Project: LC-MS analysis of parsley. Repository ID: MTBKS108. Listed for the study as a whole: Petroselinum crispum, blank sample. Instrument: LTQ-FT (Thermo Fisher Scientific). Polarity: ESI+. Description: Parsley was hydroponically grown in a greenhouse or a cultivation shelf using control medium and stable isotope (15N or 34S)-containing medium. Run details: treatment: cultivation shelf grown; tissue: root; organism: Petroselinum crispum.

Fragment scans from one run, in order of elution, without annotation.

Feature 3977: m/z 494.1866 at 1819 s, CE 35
Mass      int
162.8715  26
186.9492  9
204.9548  14
228.9810  9
247.0822  16
265.0886  24
278.9818  13
300.9724  33
306.0878  14
321.0568  88
338.7896  100
365.0627  15
458.2430  12
476.4352  20

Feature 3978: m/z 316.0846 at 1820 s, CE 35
Mass      int
121.9924  100
195.0717  36
275.0676  4
296.9611  3
298.1982  7
306.7026  4

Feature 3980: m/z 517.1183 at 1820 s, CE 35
Mass      int
178.9881  100
341.0719  13
342.4182  5
354.2900  9
385.0297  7
386.2071  4
402.0674  5
423.2747  4
462.4816  4
471.0367  8
480.4774  5
498.2493  4
499.2843  21
500.1463  3

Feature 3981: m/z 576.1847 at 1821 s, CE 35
Mass      int
175.0540  8
179.0160  17
193.1054  28
238.8624  12
269.1198  100
281.1983  13
308.1697  90
344.2437  9
447.1143  49
488.3900  9
529.0902  7
558.3209  27
563.1802  8
566.7825  7

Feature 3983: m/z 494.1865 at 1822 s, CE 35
Mass      int
144.9747  8
162.9325  26
176.9470  6
186.9549  13
205.0500  12
228.9374  7
247.0557  15
265.0649  11
300.8788  35
306.1018  13
320.7991  100
338.9113  99
356.3214  8
476.3317  8

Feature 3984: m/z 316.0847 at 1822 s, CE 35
Mass      int
104.8972  3
121.9832  100
195.0712  42
297.2111  11
298.2922  9
306.7175  4

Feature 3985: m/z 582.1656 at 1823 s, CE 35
Mass      int
188.9664  9
207.2088  29
230.9690  23
249.0375  100
352.9957  88
370.7917  9
389.0518  47
406.2517  13
407.0103  27
424.8127  21
442.1014  25
450.0598  8
563.2487  7
564.2375  9

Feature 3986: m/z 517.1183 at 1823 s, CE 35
Mass      int
178.9496  100
266.2030  6
341.2617  14
351.9273  5
355.2333  8
385.1393  7
388.3246  6
460.8618  6
462.4784  6
464.1230  6
471.2447  7
473.2055  9
497.0270  6
499.3404  24

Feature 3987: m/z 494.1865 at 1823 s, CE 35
Mass      int
144.9908  9
188.0001  13
229.1451  13
247.0554  12
280.1065  9
301.0057  19
301.8635  9
320.9472  100
321.9442  77
338.9970  67
339.9521  28
366.2478  11
429.6591  11
477.0088  17

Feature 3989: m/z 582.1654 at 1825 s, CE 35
Mass      int
189.0164  25
207.0639  44
231.0025  56
249.0649  97
317.2001  9
335.0626  25
341.0468  8
353.0010  100
370.9302  14
388.9672  67
405.2757  13
406.4912  23
407.2100  11
442.1437  16

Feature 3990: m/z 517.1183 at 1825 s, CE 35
Mass      int
179.0634  100
249.0404  15
340.0832  8
341.2233  27
349.0505  10
354.3928  8
370.3275  14
383.2683  13
387.3355  23
480.5186  18
498.4392  19
499.3149  36
500.2603  19
507.7825  12

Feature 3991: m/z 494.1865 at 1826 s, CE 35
Mass      int
164.0501  25
247.1897  18
266.1672  24
279.0770  28
279.9236  17
303.2483  20
306.0770  46
321.0308  60
321.8386  100
338.9036  91
339.9942  90
366.3597  31
429.4384  20
477.3224  77

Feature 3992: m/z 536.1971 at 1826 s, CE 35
Mass      int
163.0808  25
195.1307  13
265.9323  7
284.8399  7
288.7384  6
325.2066  8
356.2064  49
373.1426  7
374.2601  16
389.0214  9
500.1879  10
504.6053  6
505.9672  15
518.3022  100

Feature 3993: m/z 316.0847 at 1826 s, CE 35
Mass      int
121.9555  100
147.9330  3
148.8805  3
195.0176  40
244.0708  4
269.9507  4
271.1989  4
272.1935  6
274.9571  12
279.0801  3
288.1808  8
297.2590  34
298.2128  19
306.1815  3

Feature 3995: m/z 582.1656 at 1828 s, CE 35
Mass      int
188.9891  17
207.1142  34
231.0341  40
248.9605  100
293.1534  20
334.9386  15
353.0152  90
370.9536  13
388.9517  56
406.1104  14
406.9473  36
424.9561  13
442.1813  27
563.3752  11

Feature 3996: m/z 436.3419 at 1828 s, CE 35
Mass      int
148.8849  5
234.2882  4
256.2035  5
274.1617  9
278.9259  6
289.1282  11
328.2763  2
382.0170  3
391.1228  100
392.3947  4
395.2073  4
400.2564  20
418.1545  26
426.9203  5

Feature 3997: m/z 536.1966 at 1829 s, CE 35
Mass      int
163.0528  33
179.9291  8
234.2339  6
292.0850  10
305.3254  5
356.1562  26
374.0436  19
389.2524  9
451.8688  8
455.1856  6
491.9515  5
502.9164  6
518.2868  100
522.4499  6

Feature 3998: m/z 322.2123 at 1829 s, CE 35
Mass      int
129.1403  3
146.0946  4
155.0934  7
172.0962  3
177.0409  12
234.1443  44
248.0772  23
251.2051  22
265.1349  9
305.2201  100

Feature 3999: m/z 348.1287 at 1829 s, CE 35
Mass      int
169.0581  100
180.0639  13
302.1675  4
312.9659  13
316.1288  2
330.2180  28
330.9866  49
339.1515  3

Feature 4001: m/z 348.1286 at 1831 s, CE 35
Mass      int
135.9861  2
169.0095  100
180.0835  8
227.0225  3
313.2001  6
331.1092  19
339.0150  3

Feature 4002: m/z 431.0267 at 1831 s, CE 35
Mass      int
302.2346  4
320.3138  2
321.0057  6
338.8730  17
385.0154  100
413.0633  4

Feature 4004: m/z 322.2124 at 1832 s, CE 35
Mass      int
146.0728  3
155.0263  8
177.0681  10
234.1622  42
248.1444  27
251.1909  25
265.1728  6
305.2196  100

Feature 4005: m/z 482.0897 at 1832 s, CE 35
Mass      int
214.1832  16
317.1851  32
352.1140  62
353.0781  71
358.8221  19
373.2433  20
386.3292  15
390.1276  16
394.3197  25
411.9406  15
445.9279  23
464.2224  100
465.3052  30
466.2032  24

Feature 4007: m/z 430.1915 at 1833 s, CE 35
Mass      int
145.1366  2
162.8718  6
236.8493  4
320.1303  7
320.9443  55
338.9048  100
384.1138  11
394.8812  4
411.3389  3
412.2465  7
412.8866  8

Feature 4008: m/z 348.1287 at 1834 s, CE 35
Mass      int
169.0051  100
179.9482  13
313.1734  7
330.2104  10
330.9560  44

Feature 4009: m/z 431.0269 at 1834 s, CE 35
Mass      int
162.8874  3
236.8835  3
302.0256  3
302.9622  2
320.8003  23
321.9050  2
338.3121  7
338.9187  44
340.0384  3
384.9886  100
412.1481  2
412.8629  6

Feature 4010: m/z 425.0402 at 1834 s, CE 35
Mass      int
235.1787  88
244.7232  22
249.1949  38
262.0840  22
277.1140  29
292.2499  25
370.2436  23
379.8647  28
381.0826  59
383.9960  100
388.4115  27
389.1154  28
406.3479  88
407.3318  58

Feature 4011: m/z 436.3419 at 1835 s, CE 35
Mass      int
149.0948  3
204.1482  5
256.1866  9
259.2567  7
260.2286  8
274.1907  10
289.1625  4
371.3438  4
373.3519  3
391.0902  100
392.1703  5
400.1971  15
418.2759  38
419.4056  5

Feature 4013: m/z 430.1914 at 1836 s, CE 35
Mass      int
145.0330  3
162.8931  9
236.8434  6
303.0627  5
321.0554  49
338.1405  6
338.9594  100
384.1122  4
394.7619  3
412.1612  3
412.9118  8

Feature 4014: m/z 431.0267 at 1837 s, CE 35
Mass      int
162.9644  5
237.0737  4
302.1194  2
320.2234  9
320.8835  50
321.9302  2
338.3075  24
338.9537  100
339.8825  6
356.2234  2
385.1135  89
394.7777  4
412.1906  7
413.0068  12
